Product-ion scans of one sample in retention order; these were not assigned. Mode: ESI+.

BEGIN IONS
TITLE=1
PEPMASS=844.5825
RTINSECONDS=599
115.075 1
157.121 1
175.134 1
186.125 1
233.177 1
313.201 1
337.106 1
389.250 1
447.292 2
448.308 1
505.336 2
506.335 1
561.353 1
563.376 1
621.413 2
622.417 1
679.460 1
680.464 1
737.501 1
738.514 1
795.544 1
844.581 100
END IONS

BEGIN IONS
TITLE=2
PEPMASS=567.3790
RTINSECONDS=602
117.093 27
154.062 33
155.081 38
174.074 85
175.135 39
203.094 100
209.035 42
232.115 89
233.115 41
249.064 40
251.061 34
261.135 32
282.275 64
299.304 29
307.103 28
310.313 74
389.259 41
410.271 29
447.292 62
505.341 30
563.383 29
564.377 46
END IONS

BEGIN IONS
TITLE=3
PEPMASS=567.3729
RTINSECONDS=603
154.057 52
155.071 42
174.073 40
175.133 53
203.093 49
232.107 41
249.069 63
281.294 41
282.282 89
299.306 45
310.311 100
328.181 53
389.251 44
438.789 48
447.287 50
448.299 43
468.317 39
481.236 46
496.840 43
505.325 41
539.267 63
563.378 36
END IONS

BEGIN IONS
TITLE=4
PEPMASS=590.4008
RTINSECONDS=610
117.092 1
155.080 1
174.074 2
175.073 2
175.137 1
203.095 1
232.119 1
233.112 1
249.066 2
261.138 1
307.109 1
313.199 1
331.212 1
365.144 1
389.251 2
423.191 1
447.294 2
481.231 1
483.223 1
505.337 2
539.273 1
590.399 100
END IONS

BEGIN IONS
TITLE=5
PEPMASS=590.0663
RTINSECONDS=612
99.080 1
154.059 1
155.081 2
174.072 3
203.095 3
207.020 1
209.034 1
232.115 1
233.112 1
234.104 1
247.052 1
249.063 2
261.139 2
262.135 1
389.250 1
409.269 1
447.297 2
505.341 1
539.276 1
563.371 1
564.386 1
590.065 100
END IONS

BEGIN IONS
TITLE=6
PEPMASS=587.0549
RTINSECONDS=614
155.081 63
174.076 64
175.070 27
184.076 26
203.093 92
204.094 41
209.033 30
232.116 53
249.064 43
251.056 31
261.135 52
351.224 40
365.143 27
389.250 42
393.973 27
409.779 39
438.292 42
447.299 64
481.227 32
505.333 39
558.014 100
563.377 36
END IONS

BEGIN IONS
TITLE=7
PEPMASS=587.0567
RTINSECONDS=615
99.082 16
115.078 17
117.092 30
155.079 44
174.075 65
175.073 33
203.094 54
204.094 17
232.112 41
233.117 30
249.066 17
261.134 21
365.152 27
371.241 17
380.249 24
389.250 24
409.773 22
447.289 28
467.306 18
505.337 18
558.016 100
563.364 19
END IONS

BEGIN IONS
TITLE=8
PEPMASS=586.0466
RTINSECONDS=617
117.094 58
155.077 42
174.075 42
175.132 57
186.122 40
232.114 56
313.199 43
351.225 50
371.242 38
380.249 95
380.753 41
389.255 80
409.267 81
438.290 97
438.790 45
447.296 97
467.309 51
496.836 37
505.332 48
545.369 41
558.018 100
586.049 41
END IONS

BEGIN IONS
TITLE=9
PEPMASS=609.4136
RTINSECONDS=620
87.045 1
115.078 2
117.090 2
154.056 1
155.082 3
174.074 2
175.069 3
203.095 4
232.116 3
251.059 1
331.213 2
438.289 1
438.792 2
447.297 3
467.806 2
505.324 2
563.368 1
609.413 100
END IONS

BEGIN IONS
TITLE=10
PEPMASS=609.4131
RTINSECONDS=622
117.092 2
155.082 1
174.072 1
175.072 1
203.095 3
204.092 1
232.115 2
249.066 2
307.096 1
331.210 1
371.243 1
380.246 1
389.251 1
409.267 1
438.296 1
447.293 2
448.296 1
467.315 1
505.332 1
563.377 3
564.376 1
609.412 100
END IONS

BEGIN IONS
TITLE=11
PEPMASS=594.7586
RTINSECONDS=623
87.045 40
99.082 42
108.087 100
115.077 46
117.092 78
137.107 40
157.123 56
166.129 29
175.134 63
186.124 22
233.176 31
313.203 15
331.209 24
371.242 22
387.234 17
389.253 36
445.280 22
447.295 58
448.292 17
503.316 17
505.335 60
563.379 39
END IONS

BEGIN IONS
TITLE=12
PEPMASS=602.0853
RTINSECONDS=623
117.092 57
175.134 28
186.126 31
233.177 27
313.201 35
331.209 34
351.230 35
371.242 36
380.247 80
380.749 28
389.253 78
409.270 100
409.772 47
438.289 83
438.791 47
445.280 29
447.294 96
467.308 53
496.333 41
505.335 67
525.352 31
563.376 44
END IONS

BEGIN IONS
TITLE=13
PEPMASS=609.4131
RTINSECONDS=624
117.092 1
174.073 2
175.091 1
175.133 1
203.096 1
232.115 1
233.113 1
249.065 1
261.131 1
313.200 1
331.210 1
365.148 1
380.248 1
389.256 1
423.189 1
438.288 1
447.289 2
505.334 2
525.346 1
563.378 2
564.376 1
609.413 100
END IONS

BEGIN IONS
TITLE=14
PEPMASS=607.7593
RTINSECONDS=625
117.089 46
155.080 80
174.073 94
175.072 47
175.137 58
203.095 88
204.093 55
232.116 100
233.113 60
249.067 59
261.135 68
313.201 52
331.208 43
380.243 81
389.256 96
409.266 58
438.291 73
447.301 87
467.306 48
481.230 41
496.325 52
505.337 81
END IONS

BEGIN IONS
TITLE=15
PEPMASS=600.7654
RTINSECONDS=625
117.093 36
157.105 27
175.133 36
186.126 27
313.202 36
331.210 30
351.226 46
371.241 40
380.247 66
380.754 38
389.253 100
409.268 89
409.770 27
429.284 29
438.288 96
438.791 26
447.292 94
467.308 73
467.811 36
496.329 40
505.334 68
525.354 28
END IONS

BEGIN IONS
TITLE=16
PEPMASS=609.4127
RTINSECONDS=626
117.094 2
155.082 1
174.073 3
175.074 2
203.095 2
204.090 1
232.115 2
233.113 1
249.067 2
261.136 2
290.158 1
307.107 1
351.223 1
380.249 1
389.250 2
438.292 2
447.298 2
467.310 1
496.325 1
505.341 1
563.378 2
609.412 100
END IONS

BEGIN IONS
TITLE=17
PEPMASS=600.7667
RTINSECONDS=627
117.092 59
157.104 28
175.135 43
313.201 33
331.210 25
342.220 25
371.244 27
380.247 64
380.748 35
389.253 77
409.269 100
409.771 53
429.285 25
438.289 88
438.790 45
447.294 85
467.311 66
467.810 36
496.331 38
505.337 43
525.351 38
563.375 38
END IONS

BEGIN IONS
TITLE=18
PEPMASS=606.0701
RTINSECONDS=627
117.092 60
174.074 63
175.135 77
203.093 77
232.113 82
313.199 55
331.215 68
371.244 45
380.246 69
380.751 51
389.252 100
409.269 89
409.771 74
438.288 63
438.794 65
447.292 94
467.313 62
467.812 68
496.330 45
496.833 61
505.335 63
563.382 54
END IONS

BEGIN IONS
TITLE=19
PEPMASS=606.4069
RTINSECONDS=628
115.076 42
117.092 83
155.080 47
174.074 80
175.074 41
203.093 96
232.116 89
233.115 47
233.172 58
249.064 40
307.105 40
331.208 54
371.244 44
389.254 98
409.266 74
409.766 64
438.786 39
447.297 100
467.809 62
496.829 53
505.337 68
563.371 59
END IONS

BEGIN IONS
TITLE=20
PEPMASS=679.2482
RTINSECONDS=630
288.880 6
290.872 4
337.107 44
338.105 12
365.138 100
366.142 26
677.405 6
END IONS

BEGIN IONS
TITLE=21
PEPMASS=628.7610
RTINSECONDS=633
175.135 1
203.094 2
232.113 3
233.178 1
261.136 2
268.877 1
307.111 1
342.223 2
380.251 2
387.241 1
409.266 2
409.775 3
438.282 2
447.297 2
467.814 2
496.329 2
505.341 2
525.853 1
563.379 2
621.417 3
625.030 1
628.758 100
END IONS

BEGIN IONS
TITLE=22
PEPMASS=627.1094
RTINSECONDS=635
117.093 3
174.077 4
175.133 3
203.093 7
232.116 4
233.178 3
290.159 5
389.255 3
409.273 7
409.767 4
447.296 4
467.309 3
467.809 3
496.330 3
542.011 11
560.029 3
621.413 6
623.032 13
624.035 100
624.387 4
625.036 15
END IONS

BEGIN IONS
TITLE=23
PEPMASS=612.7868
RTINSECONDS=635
87.045 21
99.082 33
108.086 76
115.075 33
117.092 55
137.108 29
157.125 38
166.127 16
175.135 43
233.176 30
331.212 21
387.239 14
389.254 29
447.292 40
487.328 15
503.322 13
505.331 32
563.377 29
609.412 77
609.748 100
610.083 49
610.417 23
END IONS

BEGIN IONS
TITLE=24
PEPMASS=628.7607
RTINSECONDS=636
117.093 1
155.081 1
174.073 2
175.133 1
203.094 2
232.115 1
233.114 1
233.176 1
249.064 1
380.245 1
389.255 2
409.267 1
409.768 1
438.292 1
447.292 3
467.313 1
496.336 1
505.332 2
525.351 1
563.378 2
621.423 2
628.760 100
END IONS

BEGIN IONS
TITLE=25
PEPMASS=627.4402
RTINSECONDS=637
117.092 10
174.073 12
175.071 4
203.095 10
232.115 18
261.136 10
331.214 6
351.231 5
380.248 10
389.252 10
409.268 6
438.290 8
447.295 11
467.309 5
505.336 9
542.009 10
563.373 9
603.417 5
621.418 14
624.036 100
624.376 7
625.032 15
END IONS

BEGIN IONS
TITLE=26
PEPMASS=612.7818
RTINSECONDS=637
87.046 23
99.082 28
108.087 100
115.077 38
117.092 67
137.107 34
157.122 42
166.131 31
175.134 46
186.125 22
195.150 14
233.174 28
331.211 23
389.254 43
429.283 14
445.276 15
447.295 62
505.336 43
563.379 38
609.418 20
609.751 39
610.084 16
END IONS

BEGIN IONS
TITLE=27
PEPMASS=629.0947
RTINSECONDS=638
117.092 1
174.075 2
175.134 1
186.123 1
203.096 1
204.096 1
232.115 1
233.114 1
249.062 1
262.132 1
331.211 1
380.246 1
389.255 2
409.266 2
438.290 2
447.295 2
467.310 1
496.334 1
505.335 2
563.375 2
621.418 2
629.093 100
END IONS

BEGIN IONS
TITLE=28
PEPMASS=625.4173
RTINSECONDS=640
477.990 5
540.006 12
558.017 4
622.029 100
623.033 25
END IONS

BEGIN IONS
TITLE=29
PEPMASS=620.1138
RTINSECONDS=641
289.945 6
331.955 9
351.962 8
353.956 5
380.248 5
389.252 5
393.972 20
409.269 7
413.978 13
415.974 14
438.288 6
447.292 6
455.988 18
457.984 5
467.310 6
475.995 21
477.990 38
496.330 4
540.007 100
541.008 10
558.018 36
559.024 5
END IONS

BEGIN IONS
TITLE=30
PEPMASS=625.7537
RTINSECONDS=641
331.953 4
393.972 5
413.980 4
455.988 4
475.994 5
477.991 8
478.993 4
540.006 17
541.008 9
558.018 7
622.029 99
623.032 100
624.033 17
END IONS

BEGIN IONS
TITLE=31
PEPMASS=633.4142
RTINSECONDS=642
174.072 8
203.099 11
209.031 7
249.059 9
268.869 8
286.885 18
288.880 15
305.093 6
309.105 7
389.256 6
423.186 8
447.294 10
505.340 12
563.384 12
597.314 7
621.422 11
629.090 7
629.423 16
629.762 100
630.095 72
630.427 44
630.766 9
END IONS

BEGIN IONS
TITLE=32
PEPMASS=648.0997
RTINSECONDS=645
117.094 4
174.071 3
337.106 61
338.109 13
380.249 4
438.791 3
447.283 3
545.368 3
648.107 100
END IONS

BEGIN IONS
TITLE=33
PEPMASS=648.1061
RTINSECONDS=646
117.091 2
175.132 1
203.093 2
249.060 1
313.203 2
337.106 24
338.106 3
342.223 1
351.226 2
380.245 2
389.251 2
409.267 2
437.278 1
438.289 4
438.779 2
447.293 4
448.297 2
505.340 3
563.376 4
621.428 3
632.427 1
648.105 100
END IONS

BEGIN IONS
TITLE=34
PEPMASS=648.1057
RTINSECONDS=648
117.092 1
232.116 2
233.114 1
261.140 1
313.203 2
337.107 16
338.113 2
371.241 2
380.245 2
380.750 1
387.238 1
389.251 2
409.264 2
438.290 3
445.279 1
447.293 4
467.312 3
496.332 2
505.337 2
563.372 2
621.417 3
648.107 100
END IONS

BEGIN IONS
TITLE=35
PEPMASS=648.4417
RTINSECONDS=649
117.092 2
174.073 1
175.134 1
186.125 1
232.113 1
313.200 2
337.107 10
351.225 1
380.245 2
389.252 2
409.269 2
409.775 1
438.290 2
438.788 1
447.294 3
467.312 2
467.809 2
496.334 1
505.339 3
563.378 3
621.416 2
648.442 100
END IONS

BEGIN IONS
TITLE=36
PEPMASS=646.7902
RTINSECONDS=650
117.091 28
157.124 20
174.075 23
203.092 23
232.114 28
261.136 23
337.106 100
351.229 21
380.248 31
380.754 19
389.253 41
409.266 30
438.288 52
438.789 19
447.295 51
467.311 41
467.818 20
496.326 29
505.339 41
506.345 22
563.378 46
621.416 46
END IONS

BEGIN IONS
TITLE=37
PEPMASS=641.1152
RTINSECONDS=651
117.093 57
175.134 36
186.125 33
331.212 35
351.226 48
371.241 35
380.247 62
389.253 77
409.268 89
409.768 38
438.289 100
438.792 34
447.294 83
467.309 61
467.810 47
496.329 52
496.831 44
505.335 63
525.354 40
563.374 41
621.423 40
638.094 36
END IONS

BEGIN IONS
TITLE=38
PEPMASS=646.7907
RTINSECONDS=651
117.092 49
157.107 49
175.135 43
186.126 39
203.093 32
215.147 32
232.115 46
261.136 44
337.105 100
380.247 56
389.250 73
409.268 50
438.288 78
438.789 43
447.296 77
467.314 84
467.808 39
496.329 44
505.336 87
525.351 39
563.380 78
621.417 55
END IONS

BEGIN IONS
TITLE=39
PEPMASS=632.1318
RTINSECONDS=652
87.045 27
99.082 34
108.086 100
115.076 46
117.091 80
137.108 51
157.124 58
166.130 34
175.134 67
186.124 19
233.174 35
286.885 19
371.244 20
389.255 43
447.297 58
505.333 45
506.339 17
563.379 58
621.418 24
628.757 49
629.095 71
629.430 34
END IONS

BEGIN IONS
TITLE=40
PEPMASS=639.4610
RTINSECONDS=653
117.093 44
175.133 26
313.199 35
331.213 26
351.227 32
371.240 30
380.248 71
380.749 28
389.252 71
409.267 98
409.772 40
438.288 100
438.794 38
447.297 70
467.310 89
467.813 36
496.330 61
496.832 40
505.336 52
525.353 44
563.376 26
621.423 26
END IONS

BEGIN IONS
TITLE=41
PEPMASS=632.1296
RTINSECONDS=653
81.030 13
87.045 28
99.081 26
108.087 100
115.077 30
117.092 59
137.107 37
157.124 39
166.129 22
175.134 38
186.126 18
233.176 34
331.212 14
389.252 45
447.292 40
505.336 32
506.335 13
563.380 28
621.421 36
628.756 21
629.093 22
629.432 16
END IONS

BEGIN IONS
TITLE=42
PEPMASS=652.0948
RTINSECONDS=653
337.106 15
338.111 3
621.416 3
648.107 7
648.442 81
648.776 100
649.111 64
649.445 18
649.779 6
END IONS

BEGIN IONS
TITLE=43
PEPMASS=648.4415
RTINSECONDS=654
117.092 2
175.134 1
203.093 1
232.116 1
313.202 1
337.105 5
371.243 1
380.246 2
389.254 3
409.268 3
438.290 3
438.792 1
447.293 4
467.308 2
496.327 2
496.830 1
505.333 3
525.350 1
563.376 3
621.417 3
622.424 1
648.442 100
END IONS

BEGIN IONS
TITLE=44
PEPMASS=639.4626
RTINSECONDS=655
117.093 40
175.135 28
186.125 34
313.199 32
351.225 44
380.247 64
380.748 33
389.253 66
409.268 100
409.770 30
429.286 26
438.289 90
438.793 37
447.296 76
467.310 74
467.811 32
496.331 67
496.833 34
505.335 53
525.854 39
563.377 31
621.419 34
END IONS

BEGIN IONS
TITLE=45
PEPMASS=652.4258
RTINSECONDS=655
307.105 3
337.106 47
338.107 9
447.292 4
563.370 5
621.424 4
648.443 11
648.776 84
649.112 100
649.445 53
649.780 13
650.118 5
END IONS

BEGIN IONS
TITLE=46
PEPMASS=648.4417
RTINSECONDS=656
117.092 1
174.070 1
175.131 1
232.115 1
313.200 1
337.105 4
351.226 1
380.249 2
380.747 1
389.253 2
409.267 2
438.286 2
438.791 2
447.295 3
467.309 2
496.329 2
505.337 3
525.354 1
563.383 2
621.416 3
622.422 1
648.441 100
END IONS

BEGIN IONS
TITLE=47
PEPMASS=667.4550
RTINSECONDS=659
115.077 4
117.093 3
261.135 4
365.140 4
389.251 5
409.262 3
437.300 3
438.287 3
496.329 5
505.327 6
621.410 4
664.458 3
667.453 100
END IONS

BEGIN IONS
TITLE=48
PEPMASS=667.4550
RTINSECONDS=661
115.077 2
117.091 2
215.148 2
232.114 3
262.135 2
313.203 2
389.256 3
409.268 5
409.775 2
438.289 4
445.278 2
447.297 4
467.313 3
467.816 3
503.317 2
505.334 3
525.851 3
554.369 2
554.877 2
563.381 2
621.418 3
667.454 100
END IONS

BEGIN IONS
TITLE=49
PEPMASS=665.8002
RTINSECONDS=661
155.081 52
157.102 33
175.131 34
203.093 37
290.159 34
313.200 70
331.209 35
342.220 35
380.249 83
389.253 48
409.270 90
438.285 90
447.291 70
467.307 57
467.810 41
505.338 100
506.345 40
525.354 34
554.364 33
563.374 77
621.419 60
663.459 42
END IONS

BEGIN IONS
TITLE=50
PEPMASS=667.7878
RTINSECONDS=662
115.077 2
117.093 3
313.201 2
351.227 2
371.247 1
380.242 2
387.232 1
389.250 5
409.269 4
409.771 2
438.286 3
445.276 2
447.293 3
467.310 3
496.331 3
496.829 2
505.340 3
506.336 2
525.356 3
563.368 2
621.422 4
667.789 100
END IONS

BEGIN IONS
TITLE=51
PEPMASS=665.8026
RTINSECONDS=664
117.091 40
186.124 45
232.115 33
331.212 35
380.246 86
389.255 82
409.266 84
409.768 59
429.286 35
438.286 66
447.299 89
467.312 100
467.814 53
496.331 63
505.335 86
525.353 59
554.376 33
563.376 65
583.396 34
621.415 87
622.430 35
663.464 41
END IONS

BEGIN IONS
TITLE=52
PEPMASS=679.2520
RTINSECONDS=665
288.877 5
337.106 56
338.111 8
365.138 100
366.142 16
677.409 8
END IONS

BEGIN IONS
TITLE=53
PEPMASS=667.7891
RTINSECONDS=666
117.096 1
175.134 2
186.127 2
351.223 1
371.240 1
380.247 3
389.255 3
409.267 3
438.288 3
447.295 3
467.311 3
467.811 1
487.327 1
496.329 2
496.836 1
505.333 3
525.348 2
525.853 1
554.871 1
563.379 3
621.421 3
667.789 100
END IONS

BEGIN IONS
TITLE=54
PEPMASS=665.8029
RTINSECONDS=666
117.092 29
175.136 35
331.213 26
371.239 33
380.249 48
389.248 47
390.250 23
409.267 60
409.768 25
438.283 52
438.788 36
447.294 100
467.310 61
467.812 33
496.327 46
496.833 40
505.334 83
506.342 24
525.356 34
563.380 52
564.381 31
621.417 65
END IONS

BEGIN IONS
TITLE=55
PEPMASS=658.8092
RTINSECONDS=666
117.092 35
157.106 35
175.135 37
313.198 31
351.227 27
380.247 52
389.254 61
409.268 100
409.770 38
438.290 78
438.788 51
447.292 76
466.300 27
467.309 90
467.811 33
496.332 53
496.833 30
505.337 56
525.353 33
525.857 28
554.375 27
621.422 30
END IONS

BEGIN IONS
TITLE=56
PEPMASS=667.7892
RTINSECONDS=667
117.091 2
186.126 1
331.205 1
351.223 1
371.243 1
380.247 3
389.250 3
409.268 3
429.281 1
438.291 3
447.293 3
467.309 3
467.811 1
496.329 2
505.340 3
525.349 2
554.372 1
563.375 3
564.380 1
621.413 2
622.425 1
667.789 100
END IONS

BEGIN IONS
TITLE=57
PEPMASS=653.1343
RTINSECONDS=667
87.045 8
99.080 8
108.088 22
115.078 13
117.091 23
137.107 21
157.125 12
166.129 13
175.135 20
186.124 6
195.152 8
233.178 21
337.105 100
338.109 20
371.243 7
389.251 13
429.283 10
447.293 17
505.333 18
563.376 13
621.417 11
622.429 8
END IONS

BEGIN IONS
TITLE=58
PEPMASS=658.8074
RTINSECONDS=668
117.092 55
157.104 28
175.135 26
313.198 39
351.224 43
371.243 32
380.247 64
389.255 66
409.268 80
409.770 51
438.289 72
438.789 45
447.294 100
467.308 83
467.812 34
496.329 61
496.834 36
505.337 51
525.349 46
554.369 27
563.375 32
621.421 33
END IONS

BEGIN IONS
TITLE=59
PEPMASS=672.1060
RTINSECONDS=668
174.074 4
203.087 4
209.036 4
232.116 6
247.056 4
249.067 4
268.879 3
286.885 7
423.189 4
481.236 4
505.331 6
539.276 4
563.381 6
597.319 4
621.415 9
667.791 5
668.119 24
668.458 100
668.791 69
669.126 30
669.464 9
669.941 3
END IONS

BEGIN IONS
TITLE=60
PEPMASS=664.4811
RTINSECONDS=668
157.105 33
175.134 40
186.126 42
232.115 34
313.199 42
331.213 33
351.226 42
371.239 32
380.244 63
389.254 86
409.266 70
409.770 36
438.289 81
438.789 54
447.289 100
467.311 78
496.330 70
505.331 53
525.352 54
525.850 45
563.376 49
621.420 83
END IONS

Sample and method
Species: Homo sapiens
Instrument: maXis
Study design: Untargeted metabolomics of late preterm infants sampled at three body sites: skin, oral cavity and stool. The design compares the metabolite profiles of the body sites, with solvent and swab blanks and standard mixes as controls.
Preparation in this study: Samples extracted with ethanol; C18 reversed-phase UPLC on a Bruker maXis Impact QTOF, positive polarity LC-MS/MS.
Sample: material: skin swab; clinical group: healthy late preterm infant; method: C18 RP-UPLC maXis Impact positive mode
Accession: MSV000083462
